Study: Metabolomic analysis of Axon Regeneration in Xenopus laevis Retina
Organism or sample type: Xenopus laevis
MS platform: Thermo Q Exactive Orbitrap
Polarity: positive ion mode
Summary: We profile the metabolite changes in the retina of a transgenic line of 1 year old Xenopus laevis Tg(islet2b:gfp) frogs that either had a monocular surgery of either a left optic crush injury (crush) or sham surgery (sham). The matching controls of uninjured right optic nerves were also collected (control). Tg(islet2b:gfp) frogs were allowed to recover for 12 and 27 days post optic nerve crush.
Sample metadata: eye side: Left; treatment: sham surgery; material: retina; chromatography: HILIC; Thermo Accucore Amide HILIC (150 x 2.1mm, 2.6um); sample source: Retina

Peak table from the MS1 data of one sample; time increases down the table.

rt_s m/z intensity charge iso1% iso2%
47 313.198 8.6e5 - - -
47 763.378 8.5e5 1 44 -
47 483.164 8.5e5 - - -
47 708.488 8.4e5 1 38 -
47 129.138 8.3e5 - - -
47 202.180 8.2e5 - - -
47 268.211 8.2e5 - - -
47 100.112 8.2e5 - - -
47 374.341 8.0e5 - - -
47 121.974 8.0e5 - - -
47 499.221 7.9e5 - - -
47 193.181 7.9e5 - - -
47 233.078 7.8e5 - - -
47 251.185 7.8e5 - - -
47 541.261 7.8e5 - - -
47 338.260 7.7e5 - - -
47 742.448 7.7e5 1 41 -
47 270.315 7.6e5 - - -
47 461.347 7.6e5 - - -
47 102.128 7.6e5 - - -
47 130.159 7.5e5 - - -
47 400.305 7.5e5 - - -
47 302.283 7.5e5 - - -
47 271.274 7.4e5 - - -
47 330.315 7.4e5 - - -
47 308.242 7.3e5 - - -
47 465.260 7.3e5 - - -
47 301.074 7.3e5 - - -
47 439.221 7.2e5 - - -
47 155.154 7.2e5 - - -
47 729.417 6.8e5 1 34 -
47 432.237 6.8e5 - - -
47 173.078 6.8e5 - - -
47 172.169 6.8e5 - - -
47 391.192 6.7e5 - - -
47 122.096 6.7e5 - - -
47 91.054 6.6e5 - - -
47 158.154 6.6e5 - - -
47 398.240 6.5e5 - - -
47 356.315 6.5e5 - - -
47 481.261 6.5e5 - - -
47 625.391 6.3e5 1 41 -
47 120.081 6.2e5 - - -
47 680.479 6.1e5 - - -
47 615.325 6.1e5 1 41 47
47 254.284 6.1e5 - - -
47 239.148 6.0e5 - - -
47 477.342 6.0e5 - - -
47 786.475 6.0e5 - - -
47 172.133 5.9e5 - - -
47 425.286 5.9e5 - - -
47 387.086 5.9e5 - - -
47 659.352 5.8e5 - - -
47 90.977 5.8e5 - - -
47 165.138 5.8e5 - - -
47 106.065 5.8e5 - - -
47 272.294 5.7e5 - - -
47 285.289 5.7e5 - - -
47 299.305 5.6e5 - - -
47 136.112 5.5e5 - - -
47 114.128 5.4e5 - - -
47 108.081 5.3e5 - - -
47 434.266 5.3e5 - - -
47 277.077 5.3e5 - - -
47 169.160 5.2e5 - - -
47 219.095 5.2e5 - - -
47 200.200 5.0e5 - - -
47 240.966 4.9e5 - - -
47 172.979 4.9e5 - - -
47 186.185 4.9e5 - - -
47 169.170 4.9e5 - - -
47 472.362 4.8e5 - - -
47 405.052 4.8e5 - - -
47 71.082 4.7e5 - - -
47 214.216 4.7e5 - - -
47 94.065 4.7e5 - - -
47 526.358 4.7e5 - - -
47 299.121 4.7e5 - - -
47 87.092 4.7e5 - - -
47 210.133 4.6e5 - - -
47 659.581 4.5e5 - - -
47 208.133 4.5e5 - - -
47 148.133 4.5e5 - - -
47 144.138 4.5e5 - - -
47 394.352 4.5e5 - - -
47 258.278 4.5e5 - - -
47 752.514 4.4e5 - - -
47 228.232 4.4e5 - - -
47 140.068 4.4e5 - - -
47 130.122 4.3e5 - - -
47 526.430 4.3e5 - - -
47 312.362 4.1e5 - - -
47 807.404 4.1e5 - - -
47 114.066 4.1e5 - - -
47 420.331 4.1e5 - - -
47 370.367 4.1e5 - - -
47 276.268 4.0e5 - - -
47 226.951 4.0e5 - - -
47 773.442 3.9e5 - - -
47 145.133 3.9e5 - - -
47 380.336 3.9e5 - - -
47 429.318 3.9e5 - - -
47 81.988 3.8e5 - - -
47 148.096 3.8e5 - - -
47 455.195 3.8e5 - - -
47 301.215 3.8e5 - - -
47 158.117 3.8e5 - - -
47 525.287 3.8e5 - - -
47 202.143 3.8e5 - - -
47 368.288 3.7e5 - - -
47 289.140 3.7e5 - - -
47 164.143 3.7e5 - - -
47 495.089 3.7e5 - - -
47 121.016 3.7e5 - - -
47 242.247 3.7e5 - - -
47 669.417 3.6e5 - - -
47 280.299 3.6e5 - - -
47 141.102 3.6e5 - - -
47 501.218 3.6e5 - - -
47 186.148 3.6e5 - - -
47 206.102 3.5e5 - - -
47 195.149 3.5e5 - - -
47 443.333 3.5e5 - - -
47 564.357 3.5e5 - - -
47 453.166 3.4e5 - - -
47 414.214 3.3e5 - - -
47 479.094 3.3e5 - - -
47 116.143 3.3e5 - - -
47 468.389 3.3e5 - - -
47 376.356 3.2e5 - - -
47 328.320 3.2e5 - - -
47 384.346 3.2e5 - - -
47 485.244 3.1e5 - - -
47 371.276 3.1e5 - - -
47 482.404 3.1e5 - - -
47 143.118 3.1e5 - - -
47 294.279 3.1e5 - - -
47 703.378 3.0e5 - - -
47 122.073 3.0e5 - - -
47 340.257 3.0e5 - - -
47 156.042 3.0e5 - - -
47 438.378 3.0e5 - - -
47 503.333 3.0e5 - - -
47 200.164 2.9e5 - - -
47 389.250 2.9e5 - - -
47 512.414 2.9e5 - - -
47 222.169 2.9e5 - - -
47 184.112 2.9e5 - - -
47 280.190 2.9e5 - - -
47 296.242 2.8e5 - - -
47 585.287 2.8e5 - - -
47 115.123 2.8e5 - - -
47 340.356 2.8e5 - - -
47 71.074 2.8e5 - - -
47 74.072 2.7e5 - - -
47 158.964 2.7e5 - - -
47 473.344 2.7e5 - - -
47 608.383 2.7e5 - - -
47 399.307 2.7e5 - - -
47 390.335 2.6e5 - - -
47 303.141 2.6e5 - - -
47 796.539 2.6e5 - - -
47 244.227 2.6e5 - - -
47 385.291 2.5e5 - - -
47 556.440 2.5e5 - - -
47 437.192 2.5e5 - - -
47 128.143 2.4e5 - - -
47 498.399 2.4e5 - - -
47 212.200 2.4e5 - - -
47 410.347 2.4e5 - - -
47 569.312 2.4e5 - - -
47 153.129 2.4e5 - - -
47 230.211 2.3e5 - - -
47 166.086 2.3e5 - - -
47 169.133 2.3e5 - - -
47 459.328 2.2e5 - - -
47 101.108 2.2e5 - - -
47 117.102 2.2e5 - - -
47 415.302 2.2e5 - - -
47 216.195 2.2e5 - - -
48 430.242 6.5e5 - - -
48 570.456 1.3e5 - - -
51 133.076 1.0e6 1 9 -
55 282.315 1.2e6 1 18 16
55 393.285 1.2e6 1 21 -
55 305.156 1.1e6 1 11 -
55 453.166 1.0e6 1 22 -
55 360.361 1.0e6 1 28 -
55 432.237 9.4e5 1 27 -
55 263.088 9.4e5 1 19 -
55 118.123 9.3e5 - - -
55 353.144 9.2e5 1 28 -
55 261.130 8.9e5 1 7 -
55 233.201 8.5e5 1 15 -
55 430.242 8.4e5 1 20 -
55 460.268 8.4e5 1 27 -
55 198.097 8.1e5 - - -
55 318.291 7.5e5 1 25 29
55 132.102 7.5e5 - - -
55 95.061 7.5e5 - - -
55 398.240 7.3e5 1 24 -
55 349.182 6.8e5 1 14 -
55 365.156 6.5e5 1 11 -
55 429.372 6.5e5 1 24 -
55 119.118 6.4e5 - - -
55 597.338 6.4e5 1 41 -
55 421.316 6.4e5 1 27 -
55 144.982 6.3e5 - - -
55 553.312 6.2e5 1 29 -
55 217.104 6.2e5 - - -
55 155.144 5.7e5 - - -
55 493.312 5.7e5 1 23 -
55 346.310 5.5e5 1 22 -
55 132.003 5.5e5 - - -
55 321.130 5.5e5 - - -
55 409.182 5.2e5 1 21 -
55 479.358 5.2e5 1 30 -
55 160.133 5.1e5 - - -
55 393.208 5.0e5 1 19 -
55 342.336 5.0e5 1 34 -
55 118.086 4.9e5 - - -
55 631.299 4.8e5 1 30 33
55 641.365 4.8e5 1 34 -
55 587.273 4.8e5 1 30 41
55 443.333 4.7e5 1 16 16
55 487.359 4.7e5 - - -
55 437.192 4.6e5 1 25 -
55 326.377 4.5e5 1 15 -
55 527.273 4.4e5 1 30 24
55 116.107 4.2e5 - - -
55 277.113 4.2e5 - - -
55 537.338 4.2e5 1 36 -
55 453.208 4.2e5 1 20 -
55 81.045 4.2e5 - - -
55 301.215 4.1e5 1 19 -
55 123.079 4.1e5 - - -
55 337.145 4.1e5 1 22 -
55 125.107 4.0e5 - - -
55 675.326 3.9e5 1 42 40
55 532.383 3.9e5 1 36 -
55 576.409 3.9e5 1 36 -
55 344.227 3.8e5 1 20 -
55 228.268 3.8e5 1 22 -
55 449.286 3.8e5 1 30 -
55 483.247 3.8e5 1 25 27
55 273.167 3.8e5 - - -
55 208.118 3.7e5 - - -
55 388.253 3.7e5 1 16 -
55 141.138 3.7e5 - - -
55 685.391 3.6e5 1 31 -
55 415.302 3.6e5 1 22 -
55 483.164 3.6e5 1 31 -
55 509.286 3.6e5 1 23 -
55 543.247 3.5e5 1 34 36
55 179.063 3.5e5 - - -
55 300.201 3.5e5 - - -
55 299.121 3.5e5 1 19 -
55 620.435 3.4e5 1 35 -
55 318.278 3.3e5 1 17 -
55 296.294 3.3e5 1 19 -
55 437.235 3.3e5 - - -
55 719.352 3.3e5 1 31 35
55 566.344 3.3e5 - - -
55 477.342 3.2e5 1 26 -
55 399.250 3.2e5 - - -
55 429.318 3.2e5 1 26 -
55 610.370 3.2e5 1 44 30
55 581.364 3.1e5 1 35 -
55 482.404 3.1e5 - - -
55 459.328 3.1e5 - - -
55 277.104 3.0e5 - - -
55 414.335 3.0e5 1 27 -
55 414.214 3.0e5 - - -
55 312.289 3.0e5 1 21 -
55 153.138 2.9e5 - - -
55 473.344 2.9e5 1 22 -
55 342.101 2.9e5 - - -
55 270.278 2.9e5 - - -
55 461.347 2.8e5 1 29 -
55 314.304 2.8e5 1 27 -
55 432.278 2.8e5 1 21 -
55 139.123 2.7e5 - - -
55 516.294 2.7e5 1 34 -
55 121.016 2.6e5 - - -
55 488.356 2.6e5 1 38 -
55 81.988 2.6e5 - - -
55 340.320 2.6e5 - - -
55 324.150 2.6e5 - - -
55 615.325 2.6e5 1 31 33
55 150.127 2.6e5 - - -
55 531.385 2.6e5 - - -
55 497.234 2.6e5 - - -
55 654.396 2.6e5 - - -
55 368.351 2.6e5 - - -
55 476.305 2.6e5 - - -
55 526.430 2.6e5 - - -
55 434.311 2.5e5 - - -
55 399.307 2.5e5 - - -
55 348.325 2.4e5 - - -
55 101.108 2.4e5 - - -
55 242.284 2.4e5 - - -
55 625.391 2.4e5 1 34 -
55 219.095 2.4e5 - - -
55 571.299 2.4e5 1 47 -
55 503.333 2.3e5 - - -
55 401.286 2.3e5 - - -
55 146.980 2.3e5 - - -
55 173.107 2.3e5 - - -
55 121.974 2.3e5 - - -
55 75.100 2.3e5 - - -
55 445.312 2.3e5 - - -
55 106.065 2.2e5 - - -
55 522.318 2.2e5 1 40 25
55 473.263 2.2e5 1 31 -
55 438.378 2.2e5 - - -
55 100.112 2.2e5 - - -
55 188.164 2.2e5 - - -
55 371.091 2.2e5 - - -
55 301.074 2.2e5 - - -
55 547.359 2.2e5 - - -
55 313.320 2.1e5 - - -
55 90.977 2.1e5 - - -
55 499.221 2.1e5 - - -
55 481.261 2.0e5 - - -
55 503.354 2.0e5 - - -
55 193.181 2.0e5 - - -
55 518.310 2.0e5 - - -
55 385.291 1.9e5 - - -
55 698.422 1.9e5 1 33 -
55 729.417 1.9e5 1 39 -
55 465.260 1.9e5 - - -
55 517.370 1.9e5 - - -
55 111.092 1.9e5 - - -
55 659.351 1.8e5 - - -
55 228.101 1.8e5 - - -
55 444.330 1.8e5 1 41 -
55 368.424 1.8e5 - - -
55 366.291 1.8e5 - - -
55 271.274 1.7e5 - - -
55 94.065 1.7e5 - - -
55 371.276 1.7e5 - - -
55 394.352 1.7e5 - - -
55 268.211 1.7e5 - - -
55 533.344 1.7e5 - - -
55 405.260 1.7e5 - - -
55 512.414 1.7e5 - - -
55 136.112 1.6e5 - - -
55 349.273 1.6e5 - - -
55 591.385 1.6e5 - - -
55 108.081 1.6e5 - - -
55 330.314 1.6e5 - - -
55 489.317 1.6e5 - - -
55 659.582 1.6e5 - - -
55 140.068 1.6e5 - - -
55 468.388 1.6e5 - - -
55 519.328 1.6e5 - - -
55 421.231 1.6e5 - - -
55 122.096 1.5e5 - - -
55 220.090 1.5e5 - - -
55 541.261 1.5e5 - - -
55 556.441 1.5e5 - - -
55 669.417 1.5e5 - - -
55 202.180 1.5e5 - - -
55 410.347 1.5e5 - - -
55 703.378 1.5e5 - - -
55 129.139 1.5e5 - - -
55 338.260 1.5e5 - - -
55 454.373 1.4e5 - - -
55 331.208 1.4e5 - - -
55 285.289 1.4e5 - - -
55 439.221 1.4e5 - - -
55 478.292 1.4e5 - - -
55 525.287 1.4e5 - - -
55 302.283 1.4e5 - - -
55 174.149 1.4e5 - - -
55 635.411 1.4e5 - - -
55 475.302 1.4e5 - - -
55 272.294 1.3e5 - - -
55 233.078 1.3e5 - - -
55 575.411 1.3e5 - - -
55 577.370 1.3e5 - - -
55 127.123 1.3e5 - - -
55 763.377 1.3e5 1 65 -
55 299.305 1.3e5 - - -
55 91.054 1.3e5 - - -
55 742.448 1.3e5 - - -
55 200.200 1.3e5 - - -
55 449.347 1.3e5 - - -
55 251.185 1.3e5 - - -
55 425.286 1.3e5 - - -
55 285.327 1.3e5 - - -
55 526.357 1.3e5 - - -
55 212.149 1.3e5 - - -
55 563.354 1.3e5 - - -
55 166.086 1.2e5 - - -
55 459.307 1.2e5 - - -
55 172.169 1.2e5 - - -
55 807.404 1.2e5 - - -
55 387.086 1.2e5 - - -
55 440.357 1.2e5 - - -
